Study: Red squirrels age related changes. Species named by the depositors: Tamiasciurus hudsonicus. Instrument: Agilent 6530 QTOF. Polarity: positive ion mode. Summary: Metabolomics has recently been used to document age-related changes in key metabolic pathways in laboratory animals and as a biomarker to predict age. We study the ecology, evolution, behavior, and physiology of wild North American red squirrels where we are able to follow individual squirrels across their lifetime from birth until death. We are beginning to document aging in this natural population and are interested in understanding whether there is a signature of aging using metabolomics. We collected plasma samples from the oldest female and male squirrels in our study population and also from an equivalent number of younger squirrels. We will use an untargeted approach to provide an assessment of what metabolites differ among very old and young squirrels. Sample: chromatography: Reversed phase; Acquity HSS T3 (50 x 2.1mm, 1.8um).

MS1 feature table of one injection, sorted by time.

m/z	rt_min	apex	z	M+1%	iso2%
288.204	5.35	2.2e4	1	15	-
488.321	5.35	1.5e4	1	30	6
201.125	5.35	1.3e4	-	-	-
173.129	5.35	8.9e3	1	10	-
551.212	5.35	8.7e3	1	31	8
130.051	5.35	3.0e3	-	-	-
152.038	5.36	4.2e3	-	-	-
243.486	5.39	3.0e3	-	-	-
93.055	5.46	9.8e3	1	10	-
273.076	5.46	3.7e3	-	-	-
274.083	5.47	5.4e3	-	-	-
402.468	5.47	3.7e3	-	-	-
206.058	5.48	1.4e4	-	-	-
120.054	5.49	1.5e4	-	-	-
138.063	5.50	1.6e4	-	-	-
351.862	5.54	8.1e3	3	50	-
268.004	5.56	6.3e3	1	12	-
182.996	5.56	3.4e3	-	-	-
293.107	5.56	3.2e3	-	-	-
232.995	5.57	4.7e3	-	-	-
291.154	5.58	1.6e4	1	23	-
552.598	5.58	4.7e3	3	81	-
265.161	5.62	8.2e3	1	20	-
443.250	5.66	6.1e3	3	89	-
332.689	5.66	3.7e3	2	35	-
332.942	5.66	3.2e3	-	-	-
313.176	5.67	5.2e3	2	42	-
231.125	5.69	3.1e3	-	-	-
318.195	5.71	3.4e3	-	-	-
379.714	5.72	3.8e3	2	35	-
315.865	5.77	1.9e4	3	48	-
473.292	5.77	5.3e3	2	47	-
142.970	5.79	3.0e3	-	-	-
351.686	5.83	7.6e3	2	47	-
483.939	5.84	3.5e3	3	78	-
363.208	5.84	3.5e3	2	43	-
336.708	5.85	2.0e4	2	35	-
363.457	5.85	3.0e3	-	-	-
280.183	5.86	3.1e3	2	31	-
235.183	5.88	5.0e3	1	17	-
